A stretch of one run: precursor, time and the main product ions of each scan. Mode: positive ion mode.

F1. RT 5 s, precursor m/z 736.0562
**STRONG [> 30 %]** 644.0109
**MEDIUM [5–30 %]** 645.0120, 623.0340, 622.0308, 602.0242, 377.0164, 149.0105, 131.0023, 115.0379
**WEAK [≤ 5 %]** 167.0228

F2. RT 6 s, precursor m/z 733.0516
**STRONG [> 30 %]** 644.0102, 622.0276, 131.0030
**MEDIUM [5–30 %]** 679.9755, 645.0087, 640.9980, 623.0335, 377.0141, 149.0120, 115.0369
**WEAK [≤ 5 %]** 643.9315

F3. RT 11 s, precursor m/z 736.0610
**STRONG [> 30 %]** 644.0099, 622.0296
**MEDIUM [5–30 %]** 645.0093, 623.0320, 602.0212, 377.0140, 149.0114, 131.0017, 115.0375

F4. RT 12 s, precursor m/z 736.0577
**STRONG [> 30 %]** 644.0129, 622.0272
**MEDIUM [5–30 %]** 646.0176, 645.0166, 602.0179, 377.0152, 149.0099, 131.0011, 115.0367
**WEAK [≤ 5 %]** 708.0148

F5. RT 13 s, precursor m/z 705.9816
**STRONG [> 30 %]** 371.2021, 251.0333, 175.1199
**MEDIUM [5–30 %]** 602.0244, 533.2573, 439.1029, 409.1492, 393.1818, 387.1695, 373.2048, 359.1552, 253.0285, 235.0568, 213.0732

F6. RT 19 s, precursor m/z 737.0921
**STRONG [> 30 %]** 622.0284, 116.0708
**MEDIUM [5–30 %]** 623.0311

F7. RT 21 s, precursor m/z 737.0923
**STRONG [> 30 %]** 622.0291
**MEDIUM [5–30 %]** 623.0323, 116.0708

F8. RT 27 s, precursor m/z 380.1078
**STRONG [> 30 %]** 203.0527
**MEDIUM [5–30 %]** 200.0440, 191.0391, 155.0283

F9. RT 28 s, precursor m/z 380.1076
**STRONG [> 30 %]** 203.0526
**MEDIUM [5–30 %]** 200.0445, 191.0389, 155.0282

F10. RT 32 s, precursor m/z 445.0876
**STRONG [> 30 %]** 265.0241, 219.0168, 200.0429, 189.0072, 170.9958, 158.9964
**MEDIUM [5–30 %]** 249.0273, 232.9981, 205.0024, 203.0540, 191.0395, 177.0060, 174.9882, 144.9814

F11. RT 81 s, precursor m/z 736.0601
**STRONG [> 30 %]** 644.0099
**MEDIUM [5–30 %]** 645.0108, 622.0258, 377.0171, 149.0103, 131.0017, 115.0367
**WEAK [≤ 5 %]** 646.0145, 623.0421

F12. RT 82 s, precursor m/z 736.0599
**STRONG [> 30 %]** 644.0109, 622.0295
**MEDIUM [5–30 %]** 645.0156, 623.0337, 602.0318, 377.0170, 131.0007, 115.0380

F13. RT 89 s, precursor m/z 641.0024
**STRONG [> 30 %]** 622.0395, 602.0270

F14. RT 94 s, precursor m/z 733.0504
**STRONG [> 30 %]** 644.0116
**MEDIUM [5–30 %]** 645.0155, 623.0338, 622.0334, 377.0145, 149.0125, 131.0020, 115.0370

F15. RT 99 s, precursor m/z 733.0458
**STRONG [> 30 %]** 644.0135, 622.0286
**MEDIUM [5–30 %]** 645.0196, 377.0194, 131.0016, 115.0362
**WEAK [≤ 5 %]** 623.0212

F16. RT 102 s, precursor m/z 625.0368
**STRONG [> 30 %]** 622.0284
**MEDIUM [5–30 %]** 623.0315, 540.0063

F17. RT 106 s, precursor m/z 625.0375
**STRONG [> 30 %]** 622.0286
**MEDIUM [5–30 %]** 623.0315, 540.0060
**WEAK [≤ 5 %]** 477.9889

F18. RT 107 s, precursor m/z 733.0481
**STRONG [> 30 %]** 644.0097, 622.0303
**MEDIUM [5–30 %]** 645.0179, 623.0361, 377.0099, 277.1366, 131.0002, 115.0388
**WEAK [≤ 5 %]** 624.0372, 602.0229, 149.0110

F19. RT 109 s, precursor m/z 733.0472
**STRONG [> 30 %]** 644.0099, 622.0313
**MEDIUM [5–30 %]** 645.0187, 377.0153, 149.0136, 131.0016
**WEAK [≤ 5 %]** 115.0371

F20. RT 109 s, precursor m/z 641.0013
**STRONG [> 30 %]** 602.0218
**MEDIUM [5–30 %]** 603.0249, 474.7864

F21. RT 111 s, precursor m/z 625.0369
**STRONG [> 30 %]** 622.0288
**MEDIUM [5–30 %]** 623.0316, 540.0068
**WEAK [≤ 5 %]** 477.9893

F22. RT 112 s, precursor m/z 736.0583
**STRONG [> 30 %]** 644.0094, 622.0323
**MEDIUM [5–30 %]** 645.0176, 623.0323, 377.0183, 149.0133, 131.0015, 115.0358
**WEAK [≤ 5 %]** 386.0243

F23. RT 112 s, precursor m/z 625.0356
**STRONG [> 30 %]** 622.0286
**MEDIUM [5–30 %]** 623.0317, 540.0062

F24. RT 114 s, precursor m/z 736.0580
**STRONG [> 30 %]** 644.0106, 622.0297
**MEDIUM [5–30 %]** 645.0137, 623.0308, 377.0178, 149.0097, 131.0013, 115.0366
**WEAK [≤ 5 %]** 646.0197

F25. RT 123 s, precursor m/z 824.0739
**STRONG [> 30 %]** 644.0130, 203.0529
**MEDIUM [5–30 %]** 645.0152, 204.0570

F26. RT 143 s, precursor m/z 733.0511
**STRONG [> 30 %]** 644.0092, 622.0259
**MEDIUM [5–30 %]** 645.0134, 623.0274, 602.0162, 149.0130, 131.0018, 115.0357
**WEAK [≤ 5 %]** 377.0166

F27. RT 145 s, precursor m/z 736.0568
**STRONG [> 30 %]** 644.0110
**MEDIUM [5–30 %]** 645.0106, 622.0269, 602.0220, 149.0117, 131.0005, 115.0364

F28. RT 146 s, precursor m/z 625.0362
**STRONG [> 30 %]** 622.0287
**MEDIUM [5–30 %]** 623.0319, 540.0065
**WEAK [≤ 5 %]** 477.9897

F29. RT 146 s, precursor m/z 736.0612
**STRONG [> 30 %]** 644.0106, 622.0306
**MEDIUM [5–30 %]** 645.0149, 623.0359, 602.0204, 377.0142, 149.0132, 131.0017, 115.0370

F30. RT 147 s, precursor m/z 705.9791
**STRONG [> 30 %]** 644.0121
**MEDIUM [5–30 %]** 705.9807, 645.0107, 622.0365, 603.0296, 602.0262

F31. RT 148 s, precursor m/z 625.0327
**STRONG [> 30 %]** 622.0289
**MEDIUM [5–30 %]** 623.0320, 540.0066
**WEAK [≤ 5 %]** 477.9897

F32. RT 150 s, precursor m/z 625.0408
**STRONG [> 30 %]** 622.0287
**MEDIUM [5–30 %]** 623.0315, 540.0060
**WEAK [≤ 5 %]** 477.9899

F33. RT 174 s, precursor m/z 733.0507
**STRONG [> 30 %]** 644.0102, 622.0298
**MEDIUM [5–30 %]** 645.0209, 623.0293, 602.0120, 377.0175, 149.0098, 131.0019, 115.0361

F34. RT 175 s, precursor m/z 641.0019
**STRONG [> 30 %]** 622.0374, 602.0293

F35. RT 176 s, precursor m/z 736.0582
**STRONG [> 30 %]** 644.0101, 622.0280
**MEDIUM [5–30 %]** 645.0149, 623.0292, 602.0242, 377.0168, 149.0127, 115.0382
**WEAK [≤ 5 %]** 131.0041

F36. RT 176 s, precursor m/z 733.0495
**STRONG [> 30 %]** 644.0110, 622.0297
**MEDIUM [5–30 %]** 645.0124, 623.0294, 602.0153, 377.0135, 167.0237, 149.0129, 140.0682, 131.0013, 115.0378

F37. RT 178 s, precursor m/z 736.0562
**STRONG [> 30 %]** 644.0110, 622.0280, 131.0012
**MEDIUM [5–30 %]** 645.0143, 623.0386, 602.0216, 377.0166, 167.0231, 149.0110, 115.0376

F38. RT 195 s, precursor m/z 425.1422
**STRONG [> 30 %]** 425.1408
**MEDIUM [5–30 %]** 131.0001
**WEAK [≤ 5 %]** 413.9790, 149.0138, 112.9938

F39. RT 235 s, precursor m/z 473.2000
**STRONG [> 30 %]** 473.1980, 311.1462
**MEDIUM [5–30 %]** 312.1513, 303.0518, 293.1385, 249.1454, 203.0541
**WEAK [≤ 5 %]** 313.1540, 143.0352

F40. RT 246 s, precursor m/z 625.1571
**STRONG [> 30 %]** 622.0290
**MEDIUM [5–30 %]** 623.0319, 540.0065
**WEAK [≤ 5 %]** 558.0167, 477.9904

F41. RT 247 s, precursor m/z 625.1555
**STRONG [> 30 %]** 622.0290
**MEDIUM [5–30 %]** 623.0317, 540.0062, 477.9897
**WEAK [≤ 5 %]** 558.0178

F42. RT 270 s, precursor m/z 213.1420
**STRONG [> 30 %]** 129.0476, 127.0315, 111.0380
**MEDIUM [5–30 %]** 213.1444, 195.1317, 195.0960, 179.0979, 145.0418, 131.0284, 115.0146, 113.0188, 108.0461, 95.0060, 84.9612

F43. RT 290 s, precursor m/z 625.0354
**STRONG [> 30 %]** 622.0291
**MEDIUM [5–30 %]** 623.0320, 540.0060
**WEAK [≤ 5 %]** 477.9891

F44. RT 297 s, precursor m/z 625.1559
**STRONG [> 30 %]** 622.0292
**MEDIUM [5–30 %]** 623.0318, 540.0064, 477.9897
**WEAK [≤ 5 %]** 558.0165

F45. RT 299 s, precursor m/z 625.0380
**STRONG [> 30 %]** 622.0291
**MEDIUM [5–30 %]** 623.0320, 540.0066

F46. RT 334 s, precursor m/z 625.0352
**STRONG [> 30 %]** 622.0287
**MEDIUM [5–30 %]** 623.0313, 540.0061
**WEAK [≤ 5 %]** 558.0168, 477.9899

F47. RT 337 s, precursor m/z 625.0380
**STRONG [> 30 %]** 622.0287
**MEDIUM [5–30 %]** 623.0317, 540.0070
**WEAK [≤ 5 %]** 477.9896

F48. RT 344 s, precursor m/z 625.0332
**STRONG [> 30 %]** 622.0287
**MEDIUM [5–30 %]** 623.0320, 540.0063
**WEAK [≤ 5 %]** 477.9899

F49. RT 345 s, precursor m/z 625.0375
**STRONG [> 30 %]** 622.0286
**MEDIUM [5–30 %]** 623.0319, 540.0059
**WEAK [≤ 5 %]** 558.0166, 477.9894

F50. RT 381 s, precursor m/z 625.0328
**STRONG [> 30 %]** 622.0287
**MEDIUM [5–30 %]** 623.0317, 540.0066
**WEAK [≤ 5 %]** 477.9896

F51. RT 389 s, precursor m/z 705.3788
**STRONG [> 30 %]** 705.3798
**MEDIUM [5–30 %]** 702.3574, 645.0237, 644.0100
**WEAK [≤ 5 %]** 226.9500

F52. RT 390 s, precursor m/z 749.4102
**STRONG [> 30 %]** 749.4092
**WEAK [≤ 5 %]** 313.2758

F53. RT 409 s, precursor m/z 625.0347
**STRONG [> 30 %]** 622.0286
**MEDIUM [5–30 %]** 623.0317, 540.0063
**WEAK [≤ 5 %]** 477.9899

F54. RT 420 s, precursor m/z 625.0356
**STRONG [> 30 %]** 622.0284
**MEDIUM [5–30 %]** 623.0316, 540.0062
**WEAK [≤ 5 %]** 477.9892

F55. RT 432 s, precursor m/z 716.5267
**STRONG [> 30 %]** 306.2791
**MEDIUM [5–30 %]** 313.2726, 307.2836

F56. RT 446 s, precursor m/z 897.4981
**STRONG [> 30 %]** 897.4982
**WEAK [≤ 5 %]** 226.9507

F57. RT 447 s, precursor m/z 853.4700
**STRONG [> 30 %]** 853.4691
**MEDIUM [5–30 %]** 283.0170
**WEAK [≤ 5 %]** 575.5073

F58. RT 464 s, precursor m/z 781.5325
**STRONG [> 30 %]** 781.5353, 597.4844, 184.0723, 146.9816
**MEDIUM [5–30 %]** 723.4837, 721.4760, 598.4866, 575.5008, 473.2024, 185.0762
**WEAK [≤ 5 %]** 722.4948, 465.2333, 124.9995

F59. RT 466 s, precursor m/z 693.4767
**STRONG [> 30 %]** 693.4774
**MEDIUM [5–30 %]** 599.5015
**WEAK [≤ 5 %]** 282.2772, 280.2635, 181.0807

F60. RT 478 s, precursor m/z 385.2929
**STRONG [> 30 %]** 385.2923
**MEDIUM [5–30 %]** 324.3267
**WEAK [≤ 5 %]** 325.3365, 109.1005

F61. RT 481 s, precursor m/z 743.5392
**STRONG [> 30 %]** 308.2955, 306.2794
**MEDIUM [5–30 %]** 740.5060, 575.5007, 434.2311, 433.2354, 339.2924, 337.2732, 313.2754, 309.2986, 307.2800
**WEAK [≤ 5 %]** 741.4360, 314.2773

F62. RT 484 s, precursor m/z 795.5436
**STRONG [> 30 %]** 795.5450
**MEDIUM [5–30 %]** 793.4976, 792.4850, 438.2072, 195.0026, 184.0747
**WEAK [≤ 5 %]** 437.2038, 378.2107

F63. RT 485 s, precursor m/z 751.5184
**STRONG [> 30 %]** 751.5190
**MEDIUM [5–30 %]** 313.2751, 184.0719
**WEAK [≤ 5 %]** 579.5380, 577.5148, 576.5040, 493.3895, 442.1945, 338.2758, 337.2850, 314.2772, 306.2819, 239.2374, 216.9228

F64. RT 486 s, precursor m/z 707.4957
**STRONG [> 30 %]** 707.4926
**WEAK [≤ 5 %]** 644.0127, 376.3217, 337.2098, 184.0759

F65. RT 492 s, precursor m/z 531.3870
**STRONG [> 30 %]** 531.3859
**WEAK [≤ 5 %]** 337.2050

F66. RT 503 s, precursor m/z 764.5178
**STRONG [> 30 %]** 457.2319, 185.0777, 184.0732
**MEDIUM [5–30 %]** 764.5169, 762.4953, 761.4918, 459.2474, 458.2356, 438.2075, 433.2352, 426.2383, 339.2891, 195.0045, 186.0782

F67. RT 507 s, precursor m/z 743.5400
**STRONG [> 30 %]** 308.2946, 306.2802
**MEDIUM [5–30 %]** 575.5068, 434.2418, 339.2909, 337.2750, 313.2733, 309.3003, 307.2843
**WEAK [≤ 5 %]** 433.2449

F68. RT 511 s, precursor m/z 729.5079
**STRONG [> 30 %]** 184.0731
**MEDIUM [5–30 %]** 711.5007, 337.2765, 314.2796, 313.2774, 140.0666, 95.0862
**WEAK [≤ 5 %]** 727.4656, 306.2802, 263.2350, 124.9980

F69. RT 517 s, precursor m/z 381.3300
**STRONG [> 30 %]** 381.3297
**MEDIUM [5–30 %]** 366.2988, 365.2966, 363.3185, 145.0433, 130.0465, 129.0482, 127.0308, 111.0379

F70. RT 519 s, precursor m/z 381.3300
**STRONG [> 30 %]** 381.3330
**MEDIUM [5–30 %]** 364.3251, 363.3207, 146.0433, 145.0420, 129.0468, 127.0315, 111.0391
**WEAK [≤ 5 %]** 379.1764, 365.3007, 131.0267, 95.0064

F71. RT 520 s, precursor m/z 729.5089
**STRONG [> 30 %]** 184.0737
**MEDIUM [5–30 %]** 711.4998, 629.4515, 611.4619, 529.3847, 489.3603, 338.2779, 337.2736, 314.2762, 313.2729, 261.2174, 185.0771
**WEAK [≤ 5 %]** 628.4665, 140.0660

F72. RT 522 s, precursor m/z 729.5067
**STRONG [> 30 %]** 184.0738
**MEDIUM [5–30 %]** 727.4544, 712.5070, 711.4997, 611.4550, 489.3569, 467.3761, 338.2805, 337.2766, 314.2754, 313.2734, 306.2862, 261.2213, 98.9844

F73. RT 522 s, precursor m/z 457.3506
**STRONG [> 30 %]** 457.3484
**MEDIUM [5–30 %]** 337.2737, 195.0999

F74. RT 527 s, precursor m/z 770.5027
**STRONG [> 30 %]** 770.5013, 457.2335, 433.2343, 415.2238, 339.2876, 337.2753, 313.2747, 195.0036, 184.0727
**MEDIUM [5–30 %]** 601.5201, 459.2463, 458.2344, 176.9931, 120.9654

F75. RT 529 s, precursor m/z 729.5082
**STRONG [> 30 %]** 313.2757, 184.0735
**MEDIUM [5–30 %]** 711.4980, 338.2774, 337.2727
**WEAK [≤ 5 %]** 712.5059, 211.0338, 185.0772

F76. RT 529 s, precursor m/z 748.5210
**STRONG [> 30 %]** 337.2741, 313.2736
**MEDIUM [5–30 %]** 711.5046, 576.5092, 575.5032, 339.2907, 338.2812, 314.2769, 308.2981, 184.0738, 155.0115, 95.0858
**WEAK [≤ 5 %]** 307.2817, 239.2376

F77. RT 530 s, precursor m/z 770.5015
**STRONG [> 30 %]** 770.4985, 457.2317, 433.2323, 337.2766, 195.0036, 184.0736
**MEDIUM [5–30 %]** 599.5056, 458.2317, 439.2253, 434.2354, 415.2228, 378.2133, 339.2881, 313.2740

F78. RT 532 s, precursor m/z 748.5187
**STRONG [> 30 %]** 337.2741, 313.2744
**MEDIUM [5–30 %]** 711.4965, 577.5110, 576.5012, 575.5059, 338.2768, 314.2764, 309.3023, 308.2955, 184.0716, 123.1150, 95.0853
**WEAK [≤ 5 %]** 310.2978

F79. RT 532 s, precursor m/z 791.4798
**STRONG [> 30 %]** 184.0738
**MEDIUM [5–30 %]** 791.4866, 788.6074, 461.2083, 437.2002, 186.0780, 185.0760, 146.9806
**WEAK [≤ 5 %]** 789.6229, 788.5071, 86.0970

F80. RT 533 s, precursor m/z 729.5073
**STRONG [> 30 %]** 184.0735
**MEDIUM [5–30 %]** 337.2731, 313.2740, 155.0110
**WEAK [≤ 5 %]** 712.4991, 711.5031, 338.2813, 314.2802, 195.0993

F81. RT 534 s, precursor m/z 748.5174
**STRONG [> 30 %]** 337.2741, 313.2733
**MEDIUM [5–30 %]** 711.4987, 576.5074, 575.4984, 339.2869, 338.2772, 314.2780, 310.3020, 309.2965, 308.2900, 184.0741
**WEAK [≤ 5 %]** 340.2924, 137.1331

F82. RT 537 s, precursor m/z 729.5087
**STRONG [> 30 %]** 184.0736
**MEDIUM [5–30 %]** 711.4875, 337.2745, 314.2769, 313.2736
**WEAK [≤ 5 %]** 712.5054, 467.3720, 185.0758, 123.1170

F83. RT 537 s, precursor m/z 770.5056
**STRONG [> 30 %]** 770.5033, 457.2353, 439.2213, 433.2333, 415.2185, 337.2738, 313.2755, 195.0022, 184.0737
**MEDIUM [5–30 %]** 768.5294, 599.5111, 459.2416, 458.2332, 201.0360

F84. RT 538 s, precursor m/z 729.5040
**STRONG [> 30 %]** 184.0739
**MEDIUM [5–30 %]** 711.5012, 338.2777, 337.2745, 313.2741, 125.0005
**WEAK [≤ 5 %]** 121.1012

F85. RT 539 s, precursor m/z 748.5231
**STRONG [> 30 %]** 337.2752, 313.2746
**MEDIUM [5–30 %]** 745.5165, 745.4796, 577.5168, 576.5027, 575.5085, 339.2878, 338.2795, 314.2792, 309.3041, 308.2964, 239.2360, 95.0851

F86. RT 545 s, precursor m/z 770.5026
**STRONG [> 30 %]** 770.5053, 457.2325, 433.2358, 339.2919, 337.2762, 313.2743, 195.0034, 184.0728
**MEDIUM [5–30 %]** 601.5128, 575.5052, 458.2334, 439.2204, 434.2379, 415.2219

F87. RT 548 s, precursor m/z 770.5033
**STRONG [> 30 %]** 770.5082, 457.2346, 433.2339, 415.2248, 339.2879, 337.2742, 313.2736, 195.0038, 184.0728
**MEDIUM [5–30 %]** 601.5231, 459.2479, 458.2394, 434.2398, 120.9657

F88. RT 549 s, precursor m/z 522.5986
**STRONG [> 30 %]** 522.5981
**MEDIUM [5–30 %]** 298.3489

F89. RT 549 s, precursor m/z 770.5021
**STRONG [> 30 %]** 770.5026, 457.2342, 433.2343, 339.2897, 337.2766, 313.2752, 195.0020, 184.0740
**MEDIUM [5–30 %]** 601.5190, 459.2439, 458.2380, 439.2197, 434.2388, 415.2230

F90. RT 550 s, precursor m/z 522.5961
**STRONG [> 30 %]** 522.5988
**WEAK [≤ 5 %]** 140.0703

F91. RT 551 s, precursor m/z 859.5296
**STRONG [> 30 %]** 283.0186, 184.0732
**MEDIUM [5–30 %]** 859.5256, 857.6894, 857.5051, 806.5663, 791.4844, 763.4407, 603.5364, 601.5017, 600.5093, 599.5027, 577.5312, 146.9829

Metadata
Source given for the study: food metagenome
Acquired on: maXis
Preparation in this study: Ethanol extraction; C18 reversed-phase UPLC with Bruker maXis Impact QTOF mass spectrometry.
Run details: method: C18 RP-UPLC, Bruker maXis Impact QTOF; material: food; extract: ethanol
Dataset: ONR - Human Diet - QTOF
Keywords: food
Accession: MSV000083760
